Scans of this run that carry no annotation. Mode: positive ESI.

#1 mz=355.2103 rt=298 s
<peaks>
83.0490 | 6
93.0366 | 6
121.1056 | 7
123.0715 | 6
125.1196 | 8
149.0595 | 11
181.0908 | 10
191.0708 | 15
201.1094 | 10
207.0827 | 7
231.1435 | 7
259.2105 | 6
272.1476 | 6
293.1971 | 7
294.2035 | 6
308.2023 | 6
308.2605 | 6
333.1115 | 6
338.2438 | 6
353.1942 | 20
353.2253 | 18
355.2083 | 100
</peaks>

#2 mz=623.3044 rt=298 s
<peaks>
121.0643 | 7
148.0753 | 7
159.0826 | 7
206.9644 | 7
209.0794 | 8
252.1282 | 7
297.1295 | 9
337.1042 | 20
359.2127 | 7
365.1294 | 14
383.1856 | 9
435.1832 | 7
484.3070 | 9
526.7938 | 8
563.3616 | 7
571.4326 | 7
574.5779 | 7
588.3106 | 7
603.3676 | 9
621.3120 | 7
621.4144 | 100
623.3055 | 75
</peaks>

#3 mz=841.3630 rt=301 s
<peaks>
144.0791 | 7
159.1221 | 9
181.0995 | 12
238.1704 | 8
279.1746 | 11
341.2488 | 10
363.1687 | 9
412.1821 | 8
437.1927 | 8
543.2856 | 7
613.3028 | 11
647.2745 | 9
661.2717 | 10
721.3033 | 9
722.3133 | 11
737.4298 | 9
745.3888 | 8
772.0988 | 9
781.3302 | 30
837.4727 | 10
839.4470 | 11
841.3506 | 100
</peaks>

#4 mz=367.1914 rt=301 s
<peaks>
180.9874 | 13
237.0527 | 9
365.1360 | 100
365.1952 | 6
365.2286 | 7
</peaks>

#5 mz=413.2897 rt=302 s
<peaks>
93.0684 | 10
104.0546 | 7
119.0867 | 100
147.1192 | 8
149.0317 | 10
171.0984 | 8
181.0604 | 9
185.1083 | 8
188.0990 | 9
195.0595 | 12
195.1430 | 7
199.0151 | 9
227.0423 | 8
277.1049 | 8
348.1161 | 9
353.0310 | 7
354.9808 | 9
358.3598 | 7
386.9912 | 8
392.0893 | 9
410.7135 | 7
411.2757 | 13
</peaks>

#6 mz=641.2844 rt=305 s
<peaks>
155.0310 | 9
227.1297 | 53
227.8146 | 7
245.0693 | 27
263.0795 | 17
264.0855 | 9
265.1387 | 9
290.0267 | 8
321.1993 | 7
324.1415 | 8
337.1029 | 26
338.1013 | 14
387.2490 | 11
393.1890 | 7
415.1603 | 8
453.1849 | 31
454.1884 | 12
471.1949 | 20
626.3621 | 10
639.3348 | 17
639.4075 | 9
641.2870 | 100
</peaks>

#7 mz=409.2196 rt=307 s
<peaks>
144.0942 | 4
155.0881 | 3
164.9298 | 4
174.9933 | 5
183.0964 | 3
198.9322 | 5
200.0355 | 5
201.0780 | 4
219.1355 | 4
245.1518 | 4
247.1357 | 4
282.1616 | 4
291.1222 | 6
299.1884 | 5
303.1518 | 4
334.0768 | 5
370.0256 | 5
391.2848 | 4
393.2700 | 4
407.2394 | 18
407.3207 | 4
409.2198 | 100
</peaks>

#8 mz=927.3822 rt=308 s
<peaks>
157.0765 | 4
247.1538 | 5
247.9311 | 14
447.8927 | 5
453.9387 | 4
575.3209 | 5
677.9649 | 8
687.2867 | 7
688.3203 | 7
789.5378 | 5
790.9835 | 5
792.0178 | 5
807.3398 | 7
809.0001 | 4
867.3599 | 23
868.3648 | 10
869.3530 | 5
922.0284 | 5
923.0089 | 100
924.0164 | 41
925.0162 | 8
927.3870 | 59
</peaks>

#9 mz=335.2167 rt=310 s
<peaks>
145.0809 | 3
149.0375 | 2
150.0648 | 3
185.8790 | 3
186.0710 | 4
187.0000 | 3
189.1209 | 2
195.0966 | 3
210.8969 | 3
213.9562 | 3
215.0267 | 3
250.1010 | 2
275.2038 | 3
290.1430 | 4
294.2370 | 2
316.2125 | 3
318.0892 | 4
325.1582 | 5
333.1309 | 2
333.1608 | 3
333.2009 | 18
335.2175 | 100
</peaks>

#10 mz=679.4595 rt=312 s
<peaks>
217.1499 | 2
227.0559 | 3
337.1036 | 24
338.1109 | 6
365.1361 | 51
366.1374 | 11
366.2368 | 4
367.1516 | 3
367.2178 | 4
677.3113 | 3
677.3433 | 2
677.3920 | 5
677.4463 | 4
679.4641 | 100
</peaks>

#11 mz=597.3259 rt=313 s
<peaks>
95.0722 | 3
101.1272 | 4
109.1033 | 3
157.0703 | 3
224.1636 | 3
237.9690 | 4
245.1352 | 4
259.1775 | 4
265.1897 | 3
275.0836 | 3
277.9206 | 3
281.0851 | 3
297.1523 | 6
298.0200 | 3
439.2851 | 3
455.2218 | 5
516.7806 | 4
539.3103 | 3
594.3408 | 4
595.3138 | 19
595.3619 | 10
597.3275 | 100
</peaks>

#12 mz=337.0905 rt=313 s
<peaks>
82.0123 | 6
231.0330 | 8
233.1745 | 5
235.0891 | 5
240.2564 | 5
267.1564 | 5
289.0238 | 5
323.0090 | 5
334.9427 | 5
335.2190 | 100
</peaks>

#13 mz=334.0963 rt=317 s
<peaks>
105.0337 | 12
149.0594 | 100
150.0627 | 13
215.0218 | 4
334.0964 | 30
</peaks>

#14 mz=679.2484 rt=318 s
<peaks>
337.1025 | 60
338.1061 | 12
365.1354 | 100
365.2311 | 9
366.1398 | 28
367.2152 | 6
677.4452 | 10
</peaks>

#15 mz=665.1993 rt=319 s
<peaks>
337.1045 | 100
338.1067 | 24
351.0894 | 8
351.1226 | 9
353.0782 | 16
355.2125 | 6
373.2254 | 9
</peaks>

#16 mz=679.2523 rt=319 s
<peaks>
337.1044 | 47
338.1072 | 8
365.1349 | 100
366.1393 | 23
677.4394 | 8
</peaks>

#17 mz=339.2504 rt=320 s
<peaks>
337.1042 | 100
339.2504 | 17
</peaks>

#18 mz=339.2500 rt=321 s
<peaks>
337.1039 | 100
339.2499 | 16
</peaks>

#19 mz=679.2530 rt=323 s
<peaks>
337.1030 | 56
338.1104 | 8
365.0645 | 5
365.1348 | 100
365.1890 | 4
366.1388 | 28
367.2413 | 6
411.2419 | 4
677.4505 | 6
</peaks>

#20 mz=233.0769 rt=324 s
<peaks>
105.0366 | 8
150.8943 | 8
169.0596 | 10
207.0563 | 6
209.1163 | 14
210.1190 | 12
211.9411 | 6
216.0306 | 8
218.0734 | 7
223.0988 | 8
227.0571 | 9
233.0761 | 100
</peaks>

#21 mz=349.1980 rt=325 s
<peaks>
105.0723 | 7
111.0812 | 7
125.0188 | 6
125.1346 | 7
131.0846 | 12
137.0930 | 6
148.0876 | 6
149.0477 | 7
152.0587 | 7
171.0818 | 7
225.0498 | 7
231.1337 | 7
233.0729 | 15
245.1307 | 9
256.2321 | 8
277.1200 | 9
320.0977 | 8
332.2223 | 8
333.0269 | 8
335.1960 | 6
347.2242 | 18
349.1938 | 100
</peaks>

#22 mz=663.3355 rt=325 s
<peaks>
233.0780 | 6
249.1120 | 5
337.1055 | 100
338.1094 | 7
349.1982 | 9
663.3377 | 47
</peaks>

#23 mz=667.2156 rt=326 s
<peaks>
233.0792 | 7
337.1043 | 100
337.2352 | 11
338.1071 | 24
339.2550 | 5
353.0970 | 10
</peaks>

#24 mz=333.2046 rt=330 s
<peaks>
89.0541 | 6
90.9774 | 6
105.0336 | 9
121.0254 | 5
133.0858 | 5
141.0892 | 6
141.1323 | 5
145.1031 | 4
149.0586 | 100
150.0635 | 11
162.1425 | 5
167.0509 | 6
199.8325 | 7
238.9689 | 4
248.1225 | 5
253.1659 | 6
281.1335 | 4
296.2260 | 5
297.1823 | 6
313.2276 | 5
315.1590 | 6
331.1668 | 5
</peaks>

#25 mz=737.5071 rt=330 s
<peaks>
148.1185 | 3
153.0913 | 4
182.9204 | 3
233.0872 | 4
263.0666 | 4
287.2100 | 3
371.2143 | 4
373.2525 | 3
417.2172 | 4
425.2357 | 3
425.2922 | 4
548.6099 | 4
565.2925 | 4
567.3217 | 3
646.2228 | 4
652.8816 | 4
674.3040 | 4
683.2041 | 3
726.8618 | 3
732.1138 | 4
735.4324 | 10
737.4993 | 100
</peaks>

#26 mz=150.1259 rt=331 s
<peaks>
105.0352 | 3
121.0247 | 2
122.0924 | 1
134.0972 | 3
135.0674 | 1
135.1031 | 11
150.1276 | 100
</peaks>

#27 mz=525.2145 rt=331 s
<peaks>
101.0701 | 65
125.0922 | 59
151.0719 | 75
205.1279 | 63
227.0664 | 51
245.0545 | 100
279.2041 | 55
297.2458 | 47
299.2223 | 49
319.2185 | 51
323.2136 | 47
331.1826 | 49
336.2732 | 55
337.1110 | 49
338.1127 | 61
386.0944 | 49
391.2313 | 67
403.1720 | 63
411.2261 | 59
475.1440 | 65
523.2820 | 61
523.3262 | 96
</peaks>

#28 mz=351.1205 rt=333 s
<peaks>
81.0678 | 6
125.0208 | 4
153.0248 | 5
155.1042 | 6
166.0964 | 5
181.0468 | 5
191.1399 | 5
213.1263 | 5
220.1134 | 4
224.9702 | 5
263.0872 | 5
263.1607 | 4
277.2187 | 7
279.0568 | 4
300.1107 | 5
313.0841 | 6
323.3209 | 5
329.1368 | 4
329.1900 | 4
331.1969 | 4
349.1997 | 10
351.1169 | 100
</peaks>

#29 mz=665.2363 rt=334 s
<peaks>
135.0809 | 5
250.8235 | 5
303.1838 | 4
337.1051 | 49
338.1051 | 12
351.0794 | 10
351.1198 | 100
352.1234 | 16
353.1175 | 9
357.1445 | 5
365.1485 | 5
663.3346 | 9
663.3872 | 7
663.4206 | 10
</peaks>

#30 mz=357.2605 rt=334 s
<peaks>
91.0547 | 3
97.1005 | 6
111.1145 | 5
121.0999 | 4
127.1144 | 3
163.0738 | 3
177.1249 | 3
202.0740 | 4
204.1225 | 4
231.0555 | 4
234.0101 | 5
253.1539 | 4
282.2137 | 5
289.1482 | 7
299.1617 | 4
321.2478 | 4
329.1715 | 6
332.1854 | 5
339.2916 | 3
347.1760 | 5
355.1806 | 5
357.2631 | 100
</peaks>

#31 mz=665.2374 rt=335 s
<peaks>
337.1056 | 64
338.1109 | 19
351.1200 | 100
352.1249 | 20
353.1227 | 6
</peaks>

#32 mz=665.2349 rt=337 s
<peaks>
134.1032 | 6
148.8403 | 7
157.0986 | 7
199.1350 | 6
259.1267 | 6
269.0707 | 6
276.9595 | 5
283.1556 | 5
337.1052 | 83
338.0997 | 14
349.2127 | 8
351.1200 | 100
352.1266 | 19
357.1443 | 6
365.1357 | 5
468.2258 | 8
488.3628 | 5
530.0996 | 5
607.6896 | 5
647.3500 | 7
662.3574 | 7
663.4248 | 35
</peaks>

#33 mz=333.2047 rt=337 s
<peaks>
121.0285 | 4
123.0829 | 5
149.0586 | 80
150.0611 | 9
157.0197 | 6
159.0969 | 8
192.9096 | 4
209.0277 | 4
215.0192 | 4
215.0676 | 4
244.9895 | 4
254.1370 | 6
297.2152 | 5
300.2580 | 5
309.6725 | 5
313.1901 | 6
331.1871 | 100
333.2002 | 65
</peaks>

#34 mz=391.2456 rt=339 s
<peaks>
97.1005 | 16
122.1034 | 5
136.0062 | 5
155.0838 | 5
163.1050 | 9
165.0256 | 8
203.1558 | 9
209.1031 | 5
215.1273 | 6
224.1208 | 5
306.0544 | 9
311.9708 | 8
329.2044 | 6
334.1162 | 5
349.1314 | 5
355.1829 | 9
355.2296 | 5
366.1392 | 6
373.2783 | 11
389.2613 | 9
389.3170 | 6
391.2442 | 100
</peaks>

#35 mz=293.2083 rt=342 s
<peaks>
79.0563 | 9
97.0645 | 9
121.1028 | 12
123.1149 | 9
135.1121 | 11
147.0809 | 7
149.0928 | 7
165.1199 | 9
172.0767 | 7
179.0386 | 12
179.1227 | 14
189.1129 | 10
194.1656 | 8
217.1850 | 7
223.1315 | 7
229.1533 | 10
235.1377 | 7
277.2153 | 49
284.1656 | 7
291.2000 | 8
291.3136 | 7
293.2040 | 100
</peaks>

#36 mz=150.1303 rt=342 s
<peaks>
105.0322 | 4
120.0800 | 1
134.0967 | 3
135.1026 | 15
150.1279 | 100
</peaks>

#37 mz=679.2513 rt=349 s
<peaks>
337.1042 | 100
338.1075 | 16
365.1356 | 57
366.1367 | 12
</peaks>

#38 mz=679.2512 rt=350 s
<peaks>
337.1042 | 100
338.1080 | 16
365.1361 | 61
366.1407 | 13
</peaks>

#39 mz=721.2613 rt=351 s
<peaks>
87.8959 | 10
89.0595 | 8
163.0764 | 22
174.9549 | 9
215.1287 | 8
245.1336 | 9
337.1010 | 8
365.1328 | 100
366.1226 | 17
371.1593 | 16
371.2101 | 8
372.1674 | 9
379.1152 | 36
380.1141 | 8
381.1172 | 12
382.1071 | 8
384.2360 | 8
388.2393 | 8
530.2867 | 9
717.9772 | 8
719.3587 | 8
719.4114 | 10
</peaks>

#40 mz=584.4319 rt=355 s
<peaks>
242.2845 | 100
243.2874 | 31
581.3683 | 12
582.3673 | 5
</peaks>

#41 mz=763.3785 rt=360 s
<peaks>
321.1458 | 7
365.1352 | 35
366.1356 | 8
421.2315 | 100
422.2366 | 25
423.2409 | 6
</peaks>

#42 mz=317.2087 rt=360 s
<peaks>
105.0322 | 6
111.1249 | 4
149.0588 | 100
150.0627 | 18
161.0637 | 4
317.2109 | 92
</peaks>

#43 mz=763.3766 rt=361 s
<peaks>
133.0889 | 7
146.9801 | 7
321.1420 | 12
365.1375 | 62
366.1377 | 12
400.1161 | 4
419.1774 | 5
421.2318 | 100
422.2367 | 18
423.0962 | 13
423.2304 | 5
424.1042 | 5
438.0973 | 5
707.2875 | 5
761.5003 | 7
</peaks>

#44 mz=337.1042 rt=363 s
<peaks>
105.0324 | 1
119.0796 | 1
142.9449 | 1
143.1443 | 1
162.0667 | 1
196.0954 | 1
197.0115 | 1
200.0253 | 1
204.9742 | 1
213.1212 | 1
234.1545 | 1
237.0052 | 1
238.1173 | 1
256.9920 | 1
267.1002 | 1
277.1094 | 1
289.2237 | 1
297.1024 | 1
303.2531 | 1
319.1974 | 1
335.2174 | 17
337.1033 | 100
</peaks>

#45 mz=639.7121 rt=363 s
<peaks>
89.0599 | 16
117.0926 | 6
133.0837 | 9
166.0959 | 6
177.1151 | 7
188.1013 | 9
254.1407 | 8
289.1935 | 7
338.2161 | 8
343.2206 | 18
344.2270 | 7
365.1339 | 10
366.1400 | 6
371.1596 | 6
495.2609 | 9
632.3854 | 6
636.0698 | 6
636.4130 | 6
637.4128 | 10
637.7253 | 38
638.0598 | 31
639.7090 | 100
</peaks>

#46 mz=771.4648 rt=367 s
<peaks>
89.0591 | 4
133.0838 | 7
144.0784 | 2
175.0954 | 2
177.1139 | 4
221.1378 | 2
247.2075 | 3
265.1681 | 2
271.1487 | 2
291.2306 | 3
407.2032 | 2
451.2321 | 2
523.2746 | 1
595.3265 | 2
683.3871 | 1
728.4028 | 2
760.4792 | 2
767.5094 | 2
768.4940 | 2
768.9853 | 32
769.4877 | 29
771.4636 | 100
</peaks>

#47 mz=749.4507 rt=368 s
<peaks>
89.0612 | 3
133.0839 | 3
144.0781 | 1
177.1156 | 4
221.1349 | 3
247.2075 | 2
287.1466 | 2
291.2298 | 3
451.2351 | 1
507.2828 | 2
683.4101 | 2
738.4472 | 3
738.9224 | 2
746.9738 | 32
747.4756 | 23
749.4497 | 100
</peaks>

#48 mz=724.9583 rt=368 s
<peaks>
89.0581 | 19
121.0645 | 6
133.0870 | 15
177.1124 | 11
210.1177 | 5
221.1380 | 8
247.2042 | 9
291.2340 | 5
309.1921 | 6
333.2177 | 5
365.1352 | 7
423.2017 | 11
451.2272 | 10
463.2499 | 7
684.3834 | 5
716.4506 | 6
716.9476 | 7
717.4537 | 6
721.4672 | 13
722.4801 | 20
722.9869 | 8
724.9621 | 100
</peaks>

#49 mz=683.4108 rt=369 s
<peaks>
87.0445 | 1
89.0593 | 3
131.0709 | 1
133.0854 | 3
166.0894 | 1
177.1113 | 3
221.1402 | 3
247.2045 | 2
265.1675 | 1
365.1349 | 2
366.1398 | 2
672.4155 | 3
672.9211 | 3
673.4265 | 1
680.9343 | 28
681.4344 | 21
683.4115 | 100
</peaks>

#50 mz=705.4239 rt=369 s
<peaks>
89.0596 | 3
133.0825 | 2
166.0895 | 2
175.0985 | 1
177.1122 | 3
199.0934 | 1
247.2041 | 3
291.2249 | 2
355.2328 | 1
365.1378 | 5
366.1339 | 1
407.2062 | 2
463.2628 | 1
495.2478 | 1
507.2782 | 1
539.2834 | 1
662.8765 | 1
694.4353 | 3
694.9319 | 3
702.9427 | 23
703.4477 | 18
705.4233 | 100
</peaks>

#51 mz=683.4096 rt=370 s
<peaks>
89.0595 | 4
133.0850 | 4
175.0960 | 2
177.1071 | 2
221.1385 | 2
291.2239 | 2
337.1058 | 3
338.1070 | 2
363.1755 | 2
365.1336 | 4
366.1378 | 6
377.2436 | 2
407.2052 | 2
451.2233 | 1
551.2992 | 1
672.4213 | 4
672.9250 | 2
673.4233 | 2
680.4034 | 1
680.9327 | 26
681.4359 | 16
683.4118 | 100
</peaks>

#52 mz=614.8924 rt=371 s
<peaks>
87.0475 | 8
89.0603 | 37
121.0611 | 12
133.0852 | 28
147.0818 | 10
177.1101 | 37
188.1019 | 9
199.1225 | 8
291.2306 | 21
333.2245 | 8
337.1019 | 46
338.1086 | 9
419.2223 | 10
451.2284 | 16
543.3132 | 10
606.3833 | 23
606.8808 | 29
607.3839 | 13
611.3266 | 8
612.4103 | 15
613.3396 | 8
614.8903 | 100
</peaks>

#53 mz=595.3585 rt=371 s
<peaks>
85.1016 | 1
89.0579 | 3
121.0644 | 1
133.0846 | 4
144.0776 | 1
165.0936 | 2
166.0907 | 2
177.1125 | 3
221.1352 | 2
247.2048 | 2
254.1466 | 1
291.2255 | 1
337.1052 | 1
419.2189 | 2
451.2347 | 2
521.2941 | 1
521.8046 | 1
584.3672 | 1
584.8660 | 2
592.8776 | 10
593.3787 | 8
595.3571 | 100
</peaks>

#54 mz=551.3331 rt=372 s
<peaks>
89.0613 | 3
121.0646 | 3
131.0666 | 2
133.0855 | 7
166.0913 | 2
177.1105 | 4
221.1407 | 3
232.1279 | 2
243.1213 | 2
287.1462 | 2
291.2343 | 4
375.1989 | 2
477.2703 | 4
477.7644 | 2
507.2935 | 3
540.3377 | 6
540.8524 | 4
548.3099 | 2
548.3909 | 2
548.8551 | 8
549.3463 | 7
551.3337 | 100
</peaks>

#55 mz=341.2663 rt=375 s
<peaks>
105.0339 | 10
106.0463 | 2
115.0413 | 4
155.1415 | 2
162.1346 | 2
163.0754 | 33
165.0830 | 2
177.1208 | 2
217.0839 | 2
261.1266 | 2
264.2617 | 2
265.1364 | 2
266.2471 | 2
296.3479 | 2
306.2886 | 5
325.1462 | 2
337.7045 | 2
339.1070 | 3
339.1758 | 1
339.2589 | 3
341.2648 | 100
</peaks>

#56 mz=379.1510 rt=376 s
<peaks>
80.9448 | 8
89.0611 | 5
113.1342 | 4
133.0996 | 5
163.0696 | 4
164.9358 | 6
167.0320 | 4
189.0767 | 6
234.1641 | 5
261.1136 | 5
289.2142 | 4
319.2211 | 14
320.2312 | 6
341.2096 | 5
342.2067 | 7
343.1998 | 4
356.7354 | 7
358.9445 | 5
360.3018 | 5
363.3096 | 5
365.6750 | 4
379.1530 | 100
</peaks>

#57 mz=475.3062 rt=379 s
<peaks>
89.0582 | 5
133.0878 | 5
373.2177 | 5
473.3448 | 100
475.3069 | 73
</peaks>

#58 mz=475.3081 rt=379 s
<peaks>
89.0604 | 6
133.0849 | 7
177.1124 | 7
373.2204 | 4
464.3135 | 9
473.3432 | 94
475.3076 | 100
</peaks>

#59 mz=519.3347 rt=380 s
<peaks>
133.0850 | 10
165.0891 | 3
166.0891 | 5
177.1127 | 3
221.1379 | 4
417.2408 | 4
508.3454 | 4
508.8559 | 3
517.2852 | 6
517.3718 | 62
517.4647 | 3
519.3340 | 100
</peaks>

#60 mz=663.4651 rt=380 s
<peaks>
124.9980 | 1
133.0841 | 1
164.9333 | 1
175.1096 | 1
184.0730 | 8
186.0790 | 1
200.1089 | 1
259.1162 | 1
276.1796 | 1
301.1852 | 1
327.2242 | 1
363.2072 | 1
365.1341 | 2
440.2731 | 1
466.3248 | 1
549.3286 | 1
629.9014 | 1
637.8918 | 1
661.0826 | 1
661.4514 | 15
661.6143 | 1
663.4658 | 100
</peaks>

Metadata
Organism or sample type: Homo sapiens
MS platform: maXis
Run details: material: feces
Dataset: Danone fermentation study
Keywords: fecal, fermentation, fermented foods
